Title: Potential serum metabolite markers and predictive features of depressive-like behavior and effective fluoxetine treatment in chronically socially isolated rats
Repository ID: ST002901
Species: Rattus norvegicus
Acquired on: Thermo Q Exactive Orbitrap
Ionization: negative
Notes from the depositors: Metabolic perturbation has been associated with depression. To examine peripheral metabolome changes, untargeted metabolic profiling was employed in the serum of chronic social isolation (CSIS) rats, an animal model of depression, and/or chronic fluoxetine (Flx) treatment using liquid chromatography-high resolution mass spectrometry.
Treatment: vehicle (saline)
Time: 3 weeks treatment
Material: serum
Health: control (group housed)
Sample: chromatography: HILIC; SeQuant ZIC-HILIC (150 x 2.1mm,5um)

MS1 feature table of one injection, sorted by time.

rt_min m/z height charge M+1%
5.75 69.009 2.2e4 - -
5.75 111.010 1.9e4 - -
5.75 281.248 1.7e4 - -
5.75 90.020 1.4e4 - -
5.75 165.907 1.2e4 - -
5.75 68.014 1.0e4 - -
5.80 308.117 2.3e5 - -
5.80 117.021 2.2e5 - -
5.80 231.099 1.8e5 1 9
5.80 473.181 1.1e5 - -
5.80 507.165 1.0e5 - -
5.80 567.129 8.1e4 - -
5.80 236.971 5.7e4 - -
5.80 470.348 4.8e4 - -
5.80 807.432 3.1e4 - -
5.80 364.098 2.5e4 - -
5.80 263.023 1.5e4 - -
5.80 273.042 1.3e4 - -
5.80 69.035 1.0e4 - -
5.86 173.058 3.0e5 1 7
5.86 232.976 2.6e5 - -
5.86 389.120 2.2e5 1 18
5.86 336.152 1.4e5 - -
5.86 619.272 1.4e5 1 34
5.86 282.134 1.3e5 1 12
5.86 235.069 9.8e4 - -
5.86 208.062 9.6e4 - -
5.86 206.083 8.7e4 1 10
5.86 157.038 8.3e4 - -
5.86 362.101 6.1e4 - -
5.86 653.257 5.4e4 1 45
5.86 155.047 4.5e4 - -
5.86 186.093 4.0e4 - -
5.86 144.083 3.8e4 - -
5.86 432.151 3.4e4 - -
5.86 276.018 3.4e4 - -
5.86 364.017 3.3e4 - -
5.86 159.031 2.9e4 - -
5.86 399.148 2.8e4 - -
5.86 311.077 2.5e4 - -
5.86 164.073 2.2e4 - -
5.86 411.102 1.8e4 - -
5.86 626.289 1.4e4 - -
5.86 138.972 9.8e3 - -
5.91 444.333 6.9e4 - -
5.91 502.156 6.2e4 1 24
5.91 255.233 2.3e4 - -
5.91 424.143 1.6e4 - -
5.91 367.052 1.5e4 - -
5.91 579.390 1.0e4 - -
5.97 512.268 4.1e5 1 32
5.97 103.041 3.5e5 - -
5.97 106.024 1.2e5 - -
5.97 251.086 1.1e5 1 15
5.97 219.032 8.7e4 - -
5.97 146.029 5.0e4 - -
5.97 138.032 4.0e4 - -
5.97 185.057 3.9e4 - -
5.97 745.503 3.2e4 - -
5.97 773.534 3.0e4 - -
5.97 94.005 2.4e4 - -
5.97 126.021 2.3e4 - -
5.97 292.086 2.3e4 - -
5.97 233.048 2.0e4 - -
5.97 160.062 1.4e4 - -
5.97 165.020 1.4e4 - -
5.97 99.046 1.3e4 - -
5.97 775.547 1.2e4 - -
5.97 122.900 9.4e3 - -
5.97 165.031 9.1e3 - -
6.02 188.036 2.9e5 - -
6.02 204.052 1.1e5 - -
6.02 137.037 5.8e4 - -
6.02 805.417 4.9e4 - -
6.02 315.083 4.5e4 - -
6.02 332.073 4.2e4 - -
6.02 747.518 3.2e4 1 32
6.02 190.073 2.6e4 - -
6.02 261.073 2.4e4 - -
6.02 544.214 1.7e4 - -
6.02 393.115 1.6e4 - -
6.02 236.060 1.3e4 - -
6.02 144.104 8.8e3 - -
6.08 144.047 3.0e5 - -
6.08 510.230 1.6e5 1 20
6.08 142.052 1.3e5 - -
6.08 191.021 1.2e5 - -
6.08 89.021 1.0e5 - -
6.08 89.047 8.2e4 - -
6.08 280.078 8.1e4 - -
6.08 481.182 7.1e4 - -
6.08 361.150 4.6e4 - -
6.08 309.120 2.9e4 - -
6.08 199.073 2.2e4 - -
6.08 218.036 2.2e4 - -
6.08 254.164 1.8e4 - -
6.08 105.024 1.7e4 - -
6.08 391.125 1.4e4 - -
6.08 119.026 1.3e4 - -
6.08 124.973 1.2e4 - -
6.08 472.078 8.3e3 - -
6.13 172.099 5.5e5 1 9
6.13 248.150 3.3e5 1 12
6.13 328.117 2.8e5 1 11
6.13 447.134 2.4e5 1 25
6.13 299.157 2.4e5 1 9
6.13 309.044 2.2e5 - -
6.13 468.172 2.1e5 1 20
6.13 280.086 1.9e5 1 11
6.13 398.167 1.4e5 1 18
6.13 152.109 1.1e5 - -
6.13 243.968 1.1e5 - -
6.13 115.078 1.0e5 - -
6.13 592.305 8.6e4 - -
6.13 390.158 7.6e4 1 17
6.13 362.153 6.4e4 - -
6.13 377.118 4.9e4 - -
6.13 99.927 4.3e4 - -
6.13 359.135 4.2e4 1 24
6.13 607.269 4.0e4 1 47
6.13 527.155 4.0e4 - -
6.13 406.152 3.9e4 - -
6.13 179.116 3.7e4 - -
6.13 130.088 3.6e4 - -
6.13 416.123 3.3e4 - -
6.13 140.109 3.2e4 - -
6.13 392.066 3.1e4 - -
6.13 456.042 3.1e4 - -
6.13 194.119 2.8e4 - -
6.13 350.099 2.7e4 - -
6.13 510.252 2.6e4 - -
6.13 110.099 2.6e4 - -
6.13 412.182 2.4e4 - -
6.13 134.099 2.3e4 - -
6.13 426.162 2.3e4 - -
6.13 346.168 2.3e4 - -
6.13 230.140 2.3e4 - -
6.13 389.161 2.3e4 - -
6.13 350.128 2.2e4 - -
6.13 472.203 2.1e4 - -
6.13 382.171 2.0e4 - -
6.13 405.156 2.0e4 - -
6.13 475.189 1.8e4 - -
6.13 294.156 1.7e4 - -
6.13 410.165 1.6e4 - -
6.13 139.016 1.5e4 - -
6.13 440.177 1.5e4 - -
6.13 73.037 1.4e4 - -
6.13 420.149 1.4e4 - -
6.13 137.988 1.3e4 - -
6.13 194.083 1.2e4 - -
6.13 861.550 1.1e4 - -
6.13 352.143 1.1e4 - -
6.13 109.042 1.0e4 - -
6.13 201.039 9.3e3 - -
6.13 82.946 8.7e3 - -
6.19 246.992 4.1e5 - -
6.19 301.056 9.4e4 1 27
6.19 89.015 4.5e4 - -
6.19 454.045 3.1e4 - -
6.19 360.128 3.0e4 - -
6.19 292.123 2.6e4 - -
6.19 276.055 2.5e4 - -
6.19 594.204 2.2e4 - -
6.19 723.496 2.1e4 - -
6.19 433.068 1.6e4 - -
6.19 188.046 1.6e4 - -
6.19 244.968 1.4e4 - -
6.19 490.154 1.3e4 - -
6.19 458.039 1.2e4 - -
6.19 393.036 1.2e4 - -
6.19 217.992 9.4e3 - -
6.24 286.003 3.4e5 - -
6.24 221.067 1.0e5 - -
6.24 250.064 8.5e4 - -
6.24 305.033 7.1e4 - -
6.24 288.109 4.6e4 - -
6.24 379.161 2.2e4 - -
6.24 285.083 1.2e4 - -
6.24 284.062 1.1e4 - -
6.30 92.035 3.0e5 - -
6.30 452.120 1.7e5 - -
6.30 268.050 1.1e5 - -
6.30 109.031 1.0e5 - -
6.30 153.020 9.1e4 - -
6.30 247.003 7.8e4 - -
6.30 89.034 5.8e4 - -
6.30 93.010 4.3e4 - -
6.30 642.262 4.1e4 - -
6.30 173.083 3.2e4 - -
6.30 252.061 3.0e4 - -
6.30 525.145 2.8e4 - -
6.30 695.466 1.8e4 - -
6.30 279.000 1.6e4 - -
6.30 394.154 1.3e4 - -
6.35 278.070 1.9e5 - -
6.35 738.509 4.5e4 1 49
6.35 157.026 4.3e4 - -
6.35 293.630 2.8e4 - -
6.35 322.096 2.7e4 - -
